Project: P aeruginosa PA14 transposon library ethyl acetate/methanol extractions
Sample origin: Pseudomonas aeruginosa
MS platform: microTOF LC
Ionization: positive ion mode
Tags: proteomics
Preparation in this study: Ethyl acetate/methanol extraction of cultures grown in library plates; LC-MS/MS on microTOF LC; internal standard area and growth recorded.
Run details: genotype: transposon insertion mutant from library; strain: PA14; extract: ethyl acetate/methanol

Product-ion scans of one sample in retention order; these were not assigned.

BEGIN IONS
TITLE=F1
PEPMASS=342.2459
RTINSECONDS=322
159.0674 164
172.0749 366
174.9648 71
175.0600 109
184.0723 111
185.0810 93
186.0883 174
188.0707 117
198.0887 135
200.1070 265
212.1056 168
258.1397 63
340.2237 200
342.2449 999
END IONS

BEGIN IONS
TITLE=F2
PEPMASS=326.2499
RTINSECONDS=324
146.0317 65
159.0692 103
160.0752 43
168.0867 26
172.0752 452
173.0804 95
184.0767 153
185.0865 31
186.0840 39
198.0905 127
200.1011 30
314.9987 30
324.2328 309
326.2485 999
END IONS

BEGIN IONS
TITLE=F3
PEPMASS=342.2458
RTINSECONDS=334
133.0518 82
144.0408 73
159.0648 264
160.0771 122
162.0509 77
172.0751 215
173.0907 71
175.0640 239
184.0759 80
230.1156 114
324.2324 198
334.7558 73
340.2273 77
342.2440 999
END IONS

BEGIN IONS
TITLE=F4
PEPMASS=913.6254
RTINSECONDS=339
162.0719 67
211.1379 42
239.1599 82
294.9483 37
357.1902 50
358.1855 45
381.2701 55
407.2661 54
409.2909 127
553.3428 150
555.3498 999
556.3575 329
557.3511 101
577.5239 54
END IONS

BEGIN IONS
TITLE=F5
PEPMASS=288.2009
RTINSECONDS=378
146.0598 102
147.0669 146
175.0610 500
176.0686 90
186.0538 691
187.0581 152
188.0708 140
190.0827 69
200.0727 88
202.0861 97
272.1984 139
273.2049 81
286.1797 759
288.2043 999
END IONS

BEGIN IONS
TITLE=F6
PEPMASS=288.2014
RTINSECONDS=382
147.0661 60
159.0680 53
174.0505 48
175.0612 318
176.0677 69
184.0762 56
186.0545 366
187.0608 54
188.0699 87
212.1114 39
258.1881 66
272.1962 75
286.1832 627
288.2031 999
END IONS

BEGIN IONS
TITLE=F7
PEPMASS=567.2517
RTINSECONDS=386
85.0997 82
97.1021 71
175.0576 88
236.0523 100
266.0648 233
286.1788 200
294.0643 999
295.0609 242
297.2680 88
327.0465 71
395.9493 97
419.7219 82
529.2819 68
565.2880 71
END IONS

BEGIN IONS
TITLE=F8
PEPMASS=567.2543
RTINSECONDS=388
111.1153 79
168.0696 104
265.0565 59
268.0327 62
276.1599 76
283.0771 101
294.0641 999
295.0610 254
296.0815 74
312.0745 62
339.0614 62
399.0403 79
496.3033 59
564.3322 91
END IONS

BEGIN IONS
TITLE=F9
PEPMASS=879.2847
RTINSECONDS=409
116.0538 75
117.0587 14
172.1168 303
173.1244 13
208.0748 12
286.0354 35
288.0384 17
397.1431 13
471.1070 999
472.1066 224
473.1053 330
474.1131 53
475.0958 38
503.2879 11
END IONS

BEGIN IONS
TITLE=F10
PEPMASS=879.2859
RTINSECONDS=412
116.0554 68
128.1432 71
172.1151 222
174.1147 51
198.9819 30
286.0340 129
288.0547 29
395.1640 41
471.1021 999
472.1095 192
473.1036 386
474.1033 74
615.4407 33
756.8705 34
END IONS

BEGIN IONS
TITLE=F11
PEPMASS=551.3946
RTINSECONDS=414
239.1210 327
240.1236 41
260.1718 67
306.3148 60
313.1801 92
313.2826 79
314.2827 60
321.2059 108
340.3232 98
349.2912 98
370.2163 79
436.1777 92
509.3689 82
551.3912 999
END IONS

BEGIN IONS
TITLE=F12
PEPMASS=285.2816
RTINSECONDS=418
146.0584 78
147.0684 172
160.0660 90
162.0598 74
166.0520 85
174.0574 123
175.0609 777
183.0751 74
186.0540 999
188.0749 110
189.0742 101
192.0659 81
201.0734 168
205.7551 78
END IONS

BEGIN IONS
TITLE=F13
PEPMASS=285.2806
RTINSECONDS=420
118.0678 100
132.0472 73
146.0586 100
154.0710 105
160.9906 76
174.0643 135
175.0649 272
186.0553 999
187.0586 97
188.0690 114
189.0706 76
200.0733 252
202.0944 249
240.1344 82
END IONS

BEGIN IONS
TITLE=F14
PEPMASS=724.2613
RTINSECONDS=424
399.0740 16
415.1051 17
493.1587 18
550.2195 16
667.2002 60
668.1933 29
669.2056 24
683.2339 247
684.2408 108
685.2296 115
685.4370 999
686.2321 23
686.4393 288
687.4463 19
END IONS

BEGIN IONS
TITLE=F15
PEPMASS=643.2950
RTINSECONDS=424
271.9302 66
288.1848 104
320.1906 73
336.1705 76
445.9504 80
641.4449 104
643.3014 999
END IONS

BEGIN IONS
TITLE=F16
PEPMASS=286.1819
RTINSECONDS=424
57.0310 149
132.0473 145
132.1206 128
136.0693 136
146.0606 123
147.0715 149
174.0476 128
175.0624 506
186.0545 408
188.0732 268
200.0716 196
201.0781 140
254.1620 153
286.1856 999
END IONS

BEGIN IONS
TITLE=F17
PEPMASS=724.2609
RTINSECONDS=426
333.0291 15
416.1145 26
495.2597 17
551.3373 22
607.3972 19
667.1979 55
668.1934 18
683.2380 239
684.2381 108
685.2360 105
685.4401 999
686.2268 25
686.4427 292
687.4453 28
END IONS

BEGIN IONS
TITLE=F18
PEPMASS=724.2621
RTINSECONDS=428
415.1087 12
495.2756 24
496.2601 13
607.3815 14
668.2036 14
683.2347 122
684.2488 24
685.2395 38
685.4391 999
686.4388 331
687.1996 14
687.4446 23
703.4539 25
704.4536 19
END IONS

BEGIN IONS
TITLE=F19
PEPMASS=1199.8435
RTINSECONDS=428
537.3966 999
538.4003 255
539.3970 69
540.3985 13
577.3323 20
685.4348 130
686.4353 47
687.4390 13
END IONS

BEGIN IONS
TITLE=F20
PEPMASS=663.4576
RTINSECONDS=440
307.1121 95
327.0836 107
383.1436 303
384.1478 92
439.2020 437
440.2206 102
495.2641 999
496.2646 116
551.3279 377
552.3294 158
600.4159 77
607.3799 200
608.3969 121
663.4491 71
END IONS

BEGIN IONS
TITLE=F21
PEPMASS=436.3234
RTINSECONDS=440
211.1660 13
254.0903 17
268.1379 13
324.1942 14
364.2216 15
379.2852 17
380.2556 27
381.2638 74
407.2667 13
420.2894 32
421.2962 18
422.2923 16
434.4239 17
436.3214 999
END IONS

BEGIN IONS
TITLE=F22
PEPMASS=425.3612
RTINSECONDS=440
185.1679 50
307.2077 73
394.2897 137
395.2903 50
407.2968 104
408.3093 47
423.3277 999
END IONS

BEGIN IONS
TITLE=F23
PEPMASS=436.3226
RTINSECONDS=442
149.0253 24
172.1183 36
182.1960 28
217.1259 23
265.1608 25
266.0334 29
380.2529 133
382.3445 24
383.2674 39
393.3658 31
406.2892 26
420.2931 24
421.2842 32
436.3228 999
END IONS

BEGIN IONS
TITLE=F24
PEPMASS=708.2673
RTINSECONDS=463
299.0223 82
315.0526 51
317.0397 89
333.0573 74
383.0814 140
385.0893 56
433.1192 74
651.2057 136
653.2065 97
667.2374 999
668.2383 342
669.2351 476
670.2382 164
685.2465 90
END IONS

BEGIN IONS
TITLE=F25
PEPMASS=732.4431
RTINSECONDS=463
258.1475 189
338.1112 76
384.1317 64
417.1534 51
426.1809 76
452.1814 68
470.2053 99
526.2692 741
527.2801 100
574.2648 51
620.2908 77
658.3508 68
676.3715 140
732.4402 999
END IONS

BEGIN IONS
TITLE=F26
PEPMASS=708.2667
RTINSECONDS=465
299.0317 108
333.0697 133
383.0761 199
415.1047 151
417.1380 105
445.0311 103
651.1953 147
652.2072 126
653.2036 110
667.2333 999
668.2343 500
669.2281 367
670.2275 192
671.2283 131
END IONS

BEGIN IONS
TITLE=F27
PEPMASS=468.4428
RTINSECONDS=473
85.0591 92
102.0957 89
121.1002 112
172.1157 324
267.2634 106
305.1906 72
311.2978 907
312.3024 150
328.3203 269
329.3232 99
368.3522 999
369.3614 82
465.3666 99
468.4486 535
END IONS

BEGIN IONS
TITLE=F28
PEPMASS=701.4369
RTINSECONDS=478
213.0493 85
226.9451 83
567.4697 56
617.5099 40
631.5191 85
699.5988 44
701.4288 999
END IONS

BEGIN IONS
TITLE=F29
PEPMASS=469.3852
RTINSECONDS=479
85.0643 70
172.1184 439
174.1058 62
184.1715 80
197.9846 98
259.0312 51
286.0344 59
311.2929 324
312.2923 66
314.2745 55
328.3199 172
354.3236 68
368.3553 999
369.3585 308
END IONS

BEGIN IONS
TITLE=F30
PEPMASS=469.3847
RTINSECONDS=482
102.0904 101
104.9677 74
123.1205 79
172.1129 160
248.2505 86
287.1700 108
311.2911 511
312.2824 96
328.3217 346
358.1846 118
368.3513 999
369.3547 184
466.2288 113
469.3811 182
END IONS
